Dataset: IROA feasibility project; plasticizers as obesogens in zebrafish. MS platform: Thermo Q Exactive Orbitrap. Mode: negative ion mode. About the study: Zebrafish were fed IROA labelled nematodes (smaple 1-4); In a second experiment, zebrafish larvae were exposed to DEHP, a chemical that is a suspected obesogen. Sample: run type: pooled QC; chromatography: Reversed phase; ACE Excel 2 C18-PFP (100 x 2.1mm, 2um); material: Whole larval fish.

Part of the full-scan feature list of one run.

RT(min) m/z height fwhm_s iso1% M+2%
10.47 96.959 1.0e5 3 - -
10.47 497.118 8.4e4 2 26 -
10.48 503.132 8.4e4 3 22 -
10.48 439.246 5.6e4 2 30 36
10.48 287.151 2.9e5 2 16 -
10.48 449.277 1.5e5 2 25 -
10.49 295.117 2.0e5 2 16 -
10.49 273.134 5.6e4 3 16 -
10.50 253.108 1.8e5 2 14 -
10.50 171.103 4.3e5 2 11 -
10.50 239.091 6.8e4 2 13 -
10.51 180.973 1.3e5 15 - -
10.51 259.155 8.6e4 3 16 -
10.51 627.375 8.3e4 3 35 11
10.51 83.024 7.6e4 13 - -
10.52 201.150 9.4e4 2 12 -
10.53 157.087 8.9e4 7 - -
10.53 239.129 3.2e5 3 13 1
10.54 130.066 7.7e4 3 12 -
10.54 287.139 1.1e5 2 19 -
10.54 329.233 9.4e4 3 17 -
10.54 298.177 7.5e4 3 - -
10.55 204.066 2.5e5 2 12 -
10.55 332.113 7.2e4 3 - -
10.55 498.288 3.5e5 2 29 8
10.55 181.087 1.7e5 4 - -
10.55 165.092 7.7e4 3 12 -
10.56 173.118 1.2e5 3 11 -
10.56 248.960 8.6e4 15 - -
10.56 299.149 6.9e4 3 17 -
10.57 624.338 1.2e5 2 36 10
10.58 310.165 1.1e5 2 17 5
10.58 83.024 7.4e4 10 - -
10.59 185.118 5.8e4 4 11 -
10.60 449.277 1.2e5 2 27 7
10.61 92.007 8.2e4 83 - -
10.61 359.207 5.7e4 5 24 -
10.62 183.103 5.9e4 6 16 -
10.62 339.143 5.6e4 2 18 -
10.62 241.145 2.3e5 2 14 -
10.62 287.151 1.9e5 2 16 -
10.62 190.928 1.5e5 42 5 8
10.63 465.191 5.2e4 2 29 -
10.63 199.097 1.4e5 2 11 -
10.63 427.131 6.0e4 3 24 33
10.64 505.151 6.3e4 3 31 10
10.64 499.132 5.3e4 3 31 -
10.64 739.358 5.1e4 2 49 23
10.64 225.150 3.7e5 2 15 -
10.64 431.228 1.4e5 2 23 6
10.64 345.154 7.6e4 3 17 -
10.64 169.087 7.5e4 3 12 -
10.64 446.290 6.1e4 2 34 -
10.64 268.191 5.1e4 2 18 -
10.64 112.999 5.0e4 3 - -
10.64 146.939 1.2e5 42 - -
10.65 236.129 6.5e4 2 14 -
10.66 516.294 5.7e4 2 40 -
10.67 381.154 7.6e4 2 19 -
10.68 335.124 6.8e4 2 18 -
10.69 254.093 1.0e5 2 19 -
10.69 265.131 6.5e4 3 - -
10.69 102.956 1.3e5 15 - -
10.70 471.240 1.0e5 2 31 9
10.71 182.119 2.6e5 2 12 -
10.71 425.178 5.8e4 2 24 -
10.72 237.113 5.8e4 2 - -
10.72 254.624 2.7e5 2 30 -
10.73 409.144 2.8e5 4 - -
10.73 363.066 5.3e4 2 - -
10.73 319.177 1.2e5 2 - -
10.73 631.297 1.1e5 2 50 -
10.73 71.049 7.3e4 2 - -
10.73 404.132 6.2e4 1 - -
10.73 399.116 5.1e4 2 - -
10.74 227.129 1.9e5 2 25 -
10.74 373.094 6.9e4 3 - -
10.74 859.479 5.8e4 1 - -
10.74 125.097 3.3e5 2 6 -
10.74 431.228 2.6e5 2 25 -
10.74 637.318 1.7e5 2 43 -
10.74 371.146 1.4e5 2 - -
10.74 865.485 1.1e5 2 62 -
10.74 187.097 9.6e4 4 - -
10.74 112.999 5.3e4 5 - -
10.74 358.149 1.4e5 3 - -
10.75 381.153 2.1e5 2 21 -
10.75 271.154 1.7e5 2 - -
10.75 317.176 1.3e5 2 - -
10.75 403.129 2.6e5 3 - -
10.75 471.115 5.6e4 2 - -
10.75 187.134 1.2e5 2 - -
10.75 272.695 6.7e4 1 - -
10.75 273.639 5.2e4 1 - -
10.75 118.992 5.1e4 8 - -
10.76 465.249 2.2e5 2 30 -
10.76 410.148 5.9e4 2 - -
10.76 222.113 2.3e5 3 13 -
10.76 241.072 9.3e4 3 23 -
10.77 287.150 2.2e5 3 15 -
10.77 499.290 2.2e5 2 27 5
10.77 399.221 1.0e5 3 25 -
10.77 417.213 8.2e4 2 22 -
10.77 241.144 7.6e4 3 15 -
10.77 225.150 5.9e4 2 17 -
10.77 283.155 5.2e4 2 16 -
10.78 199.097 1.0e5 2 10 -
10.78 209.082 7.9e4 2 12 -
10.78 146.961 6.3e4 39 - -
10.78 129.976 6.8e4 6 - -
10.79 102.956 1.3e5 7 - -
10.79 329.196 7.5e4 2 20 -
10.80 427.214 2.2e5 2 26 8
10.80 242.943 1.4e5 7 - -
10.81 248.960 8.4e4 7 - -
10.82 245.081 5.4e4 4 20 -
10.83 465.248 3.1e5 2 27 5
10.84 341.156 1.9e5 2 16 -
10.84 497.276 8.2e4 2 26 -
10.85 158.978 6.4e4 8 - -
10.85 417.213 5.6e4 3 25 -
10.86 146.939 1.2e5 40 - -
10.86 164.927 1.1e5 7 - -
10.86 437.054 1.3e5 2 21 7
10.86 204.066 3.4e5 2 15 -
10.86 301.166 2.7e5 2 22 -
10.86 399.221 1.0e5 3 24 7
10.87 381.154 2.8e5 2 17 4
10.87 315.117 1.2e5 4 - -
10.87 332.113 5.7e4 2 - -
10.87 229.144 1.3e5 3 - -
10.87 313.120 6.4e4 2 20 -
10.88 229.061 9.3e4 2 - -
10.88 157.064 1.5e5 3 - -
10.88 156.269 1.3e5 2 - -
10.88 303.134 1.3e5 2 24 -
10.88 276.145 9.9e4 3 - -
10.88 333.146 9.8e4 2 13 -
10.88 294.620 9.1e4 2 42 -
10.88 443.156 8.8e4 3 28 -
10.88 328.116 6.6e4 2 - -
10.88 288.098 2.7e5 3 18 36
10.88 84.081 1.2e5 2 - -
10.89 366.115 2.4e5 4 - -
10.89 551.256 1.2e5 2 20 -
10.89 155.861 1.1e5 1 - -
10.89 266.116 9.5e4 2 - -
10.89 737.398 6.3e4 2 - -
10.89 326.127 6.0e4 3 - -
10.89 199.097 3.1e5 2 12 -
10.89 299.130 2.7e5 3 17 -
10.89 360.098 2.3e5 3 13 -
10.89 428.086 6.3e4 3 - -
10.89 403.197 5.2e4 3 - -
10.89 251.128 1.7e5 2 19 -
10.89 285.170 5.2e4 3 - -
10.90 341.157 8.2e4 2 22 -
10.92 190.928 1.4e5 40 - -
10.93 257.139 5.3e4 3 14 -
10.93 196.025 6.1e4 9 - -
10.94 331.176 7.9e4 2 17 -
10.94 443.158 1.2e5 2 21 6
10.94 448.308 7.0e4 2 27 6
10.96 397.221 8.9e4 2 21 -
10.96 509.273 6.1e4 2 26 -
10.97 493.246 1.1e5 2 27 7
10.97 556.323 2.6e5 3 29 6
10.97 495.295 8.4e4 2 40 -
10.98 248.080 2.3e5 14 30 -
10.98 313.165 6.8e4 3 20 -
10.99 445.244 1.2e5 2 23 5
11.00 251.126 1.6e5 2 14 -
11.00 113.989 6.5e4 33 - -
11.01 395.168 1.1e5 2 18 -
11.01 89.024 9.2e4 17 - -
11.01 158.978 6.1e4 32 - -
11.01 140.986 5.0e4 40 - -
11.01 155.071 9.4e4 3 7 -
11.02 307.079 3.4e5 2 15 3
11.02 195.103 1.2e5 2 11 -
11.02 255.630 1.0e5 2 28 -
11.02 539.247 1.0e5 2 35 11
11.02 534.252 7.2e4 2 31 -
11.02 261.075 2.1e5 2 13 1
11.02 329.062 9.2e4 2 14 -
11.02 323.044 7.1e4 2 18 -
11.02 297.050 5.4e4 2 13 35
11.03 446.292 3.4e5 2 31 6
11.03 129.976 7.6e4 30 - -
11.03 301.166 5.5e4 2 - -
11.06 263.129 1.1e5 3 17 -
11.08 180.973 1.3e5 31 - -
11.08 397.221 8.9e4 2 19 -
11.08 331.176 6.4e4 3 24 -
11.09 341.196 2.2e5 2 18 -
11.09 367.157 8.1e4 3 20 6
11.10 201.150 1.9e5 2 13 -
11.10 309.131 8.8e4 3 21 -
11.10 449.277 8.0e4 4 26 6
11.11 395.168 1.7e5 5 22 2
11.12 285.170 8.3e4 2 18 -
11.13 213.149 1.2e5 3 15 -
11.14 265.145 2.1e5 2 17 -
11.14 253.144 1.0e5 5 14 -
11.16 462.176 6.6e4 3 19 -
11.16 241.055 6.1e4 3 11 -
11.17 381.154 1.4e5 3 22 -
11.17 240.059 1.1e5 3 - -
11.17 191.071 7.5e4 2 16 -
11.17 223.028 6.9e4 3 - -
11.17 407.279 1.6e5 2 26 5
11.17 453.287 1.4e5 2 24 5
11.18 280.124 5.9e4 2 39 -
11.18 214.072 1.5e5 2 10 -
11.18 243.160 7.2e4 2 15 -
11.19 288.146 2.3e5 3 15 2
11.20 445.244 5.7e4 2 25 -
11.20 417.213 9.9e4 3 19 -
11.20 255.160 5.7e4 3 15 -
11.21 125.097 5.5e4 3 10 -
11.22 211.134 7.2e4 3 14 -
11.22 237.075 5.6e4 3 22 -
11.22 299.186 6.8e4 3 19 -
11.24 369.174 2.8e5 3 23 5
11.25 89.024 7.8e4 3 - -
11.25 185.118 1.5e5 13 12 -
11.26 355.174 1.7e5 2 17 -
11.26 248.960 9.0e4 30 6 -
11.27 328.162 6.5e4 2 41 -
11.27 315.180 3.0e5 3 19 3
11.28 227.129 1.0e5 3 13 -
11.29 253.144 3.3e5 3 15 2
11.29 102.956 1.4e5 30 - -
11.30 251.128 8.1e4 2 19 -
11.30 288.146 1.7e5 2 16 1
11.30 214.072 1.5e5 3 12 -
11.30 171.066 1.1e5 2 10 -
11.30 395.168 9.4e4 2 22 -
11.32 89.024 8.0e4 8 - -
11.32 359.208 7.4e4 2 20 -
11.32 287.151 5.7e4 2 - -
11.32 465.249 5.5e4 2 24 -
11.32 516.294 1.9e5 3 30 6
11.32 188.951 9.4e4 3 9 77
11.33 395.190 1.1e5 3 27 7
11.33 255.121 6.2e4 2 12 -
11.35 196.134 2.6e5 2 12 -
11.35 481.240 1.3e5 2 27 -
11.35 104.954 5.1e4 30 - -
11.36 287.186 3.7e5 2 17 2
11.37 220.942 5.7e4 3 12 62
11.40 329.233 7.2e4 2 - -
11.40 301.119 5.1e4 2 - -
11.40 355.212 5.0e4 2 20 -
11.40 409.183 1.9e5 3 23 -
11.40 400.097 1.9e5 4 21 -
11.41 349.101 1.2e5 4 - -
11.41 333.114 3.6e5 3 18 -
11.41 189.774 7.8e4 1 - -
11.41 323.085 5.2e4 3 - -
11.42 619.220 8.7e4 3 - -
11.42 221.082 3.7e5 2 16 -
11.42 394.082 2.0e5 3 18 -
11.42 327.180 1.5e5 2 - -
11.42 118.066 7.9e4 2 - -
11.42 619.228 7.6e4 3 - -
11.43 91.054 4.3e5 2 - -
11.43 190.324 1.6e5 3 - -
11.43 162.839 7.2e4 4 - -
11.43 98.995 7.1e4 3 - -
11.43 838.356 3.8e5 2 47 -
11.43 300.101 3.0e5 2 - -
11.43 324.078 1.1e5 3 - -
11.43 345.191 8.7e4 2 - -
11.43 302.098 8.1e4 3 - -
11.43 310.128 7.4e4 2 - -
11.43 832.333 6.8e4 2 - -
11.43 322.082 3.2e5 3 - -
11.43 362.101 1.8e5 2 - -
11.43 613.207 9.2e4 2 - -
11.43 267.132 8.3e4 2 - -
11.44 877.356 1.4e5 1 47 -
11.44 389.997 5.3e4 2 - -
11.44 315.180 9.2e4 2 - -
11.44 301.104 6.0e4 2 - -
11.45 211.134 5.3e4 3 - -
11.45 223.953 5.2e4 2 - -
11.45 459.259 1.4e5 2 28 -
11.45 916.371 7.1e4 1 - -
11.46 186.056 2.5e5 2 13 -
11.46 142.066 2.4e5 3 13 -
11.46 339.111 1.5e5 2 - -
11.46 401.110 7.4e4 2 - -
11.46 955.385 6.6e4 1 51 -
11.46 130.066 6.1e4 2 - -
11.46 349.139 5.3e4 2 - -
11.46 361.095 1.7e5 3 - -
11.46 363.091 7.0e4 2 - -
11.46 388.112 6.3e4 2 - -
11.46 433.092 1.1e5 2 - -
11.46 341.109 6.0e4 2 - -
11.46 213.114 5.0e4 2 - -
11.47 439.111 1.5e5 3 24 -
11.47 201.150 7.0e4 2 - -
11.48 341.195 6.4e4 2 22 -
11.48 213.015 1.4e5 8 9 -
11.48 183.139 7.0e4 2 15 -
11.49 313.202 6.4e4 2 25 -
11.49 158.979 5.4e4 45 - -
11.49 248.981 8.6e4 4 - -
11.49 164.927 7.0e4 50 - -
11.53 244.908 4.5e5 3 9 93
11.53 248.902 1.3e5 3 9 14
11.53 385.238 6.2e4 2 26 -
11.53 265.143 5.6e4 3 18 -
11.53 89.024 8.1e4 20 - -
11.53 92.025 5.0e4 13 - -
11.53 255.160 8.3e4 3 17 -
11.54 92.007 8.1e4 17 - -
11.54 477.170 1.0e5 2 25 -
11.54 160.842 6.9e4 3 - -
11.54 471.153 6.0e4 3 23 -
11.56 83.024 5.6e4 12 - -
11.56 437.293 8.1e4 2 33 7
11.58 213.114 1.5e5 3 15 -
11.58 171.082 7.0e4 2 12 -
11.60 373.223 5.5e4 3 23 -
11.62 242.943 1.1e5 66 - -
11.62 299.186 7.9e4 2 19 -
11.62 179.071 6.0e4 3 - -
11.63 248.091 5.2e4 2 12 -
11.65 484.268 5.6e4 2 29 -
11.66 255.160 4.0e5 3 15 2
11.67 253.144 9.9e4 3 16 -
11.67 397.221 7.9e4 4 20 3
11.67 279.124 3.7e5 2 17 2
11.68 481.280 2.7e5 2 28 6
11.70 329.196 2.7e5 3 18 2
11.71 373.223 8.9e4 3 22 -
11.73 399.203 7.9e4 3 22 -
11.75 507.224 2.2e5 2 28 6
11.75 223.061 9.8e4 3 - -
11.75 213.114 6.2e4 2 13 -
11.75 369.190 2.7e5 2 20 3
11.75 85.004 9.0e4 26 - -
11.76 92.007 7.7e4 16 - -
11.76 337.179 7.2e4 2 17 32
11.76 146.939 1.3e5 128 - -
11.77 201.150 1.4e5 3 12 -
11.77 491.189 8.4e4 3 22 -
11.78 425.182 2.9e5 3 25 5
11.78 215.165 1.2e5 2 13 -
11.78 311.186 7.3e4 3 20 -
11.78 193.087 6.7e4 3 13 -
11.78 92.025 5.1e4 9 - -
11.79 399.203 1.3e5 3 21 -
11.80 445.245 8.1e4 5 25 6
11.81 253.144 7.2e4 3 18 -
11.82 583.256 2.1e5 3 39 9
11.85 376.226 9.9e4 2 22 -
11.85 257.176 6.0e4 2 21 -
11.86 287.223 1.1e5 2 20 -
11.87 301.201 1.5e5 3 19 -
11.87 347.161 1.8e5 3 19 3
11.87 273.087 8.5e4 3 19 -
11.87 207.139 5.5e4 3 16 -
11.87 311.222 5.5e4 2 19 -
11.88 341.196 3.5e5 2 21 3
11.94 401.218 1.5e5 2 22 4
11.95 437.292 9.6e4 3 29 6
11.95 373.223 6.0e4 2 22 -
11.96 235.134 5.6e4 3 17 -
11.96 391.286 8.4e4 3 25 4
11.96 387.239 5.2e4 4 27 -
11.98 309.074 2.8e5 2 18 2
11.98 413.217 8.1e4 7 - -
12.02 309.170 1.5e5 3 20 -
12.02 434.221 1.4e5 2 27 5
12.02 257.176 1.1e5 2 18 -
12.04 213.149 1.3e5 3 15 -
12.06 368.898 7.4e4 2 13 35
12.06 366.900 6.7e4 2 14 -
12.07 343.213 2.0e5 2 20 4
12.07 505.204 9.8e4 4 27 3
12.07 160.842 6.9e4 6 - -
12.07 162.839 6.9e4 6 - -
12.09 92.007 7.7e4 48 - -
12.09 92.025 5.8e4 20 5 -
12.11 85.004 1.0e5 22 - -
12.11 341.195 8.2e4 2 23 -
12.11 236.141 5.2e4 3 18 -
12.11 297.074 4.2e5 2 16 2
12.11 365.061 8.3e4 3 20 -
12.11 169.065 6.6e4 2 - -
12.11 158.037 6.6e4 2 12 -
12.11 221.154 6.3e4 2 15 -
12.12 361.163 1.8e5 2 21 -
12.12 236.105 7.8e4 2 16 -
12.12 89.024 7.0e4 16 - -
12.16 343.213 1.2e5 3 21 -
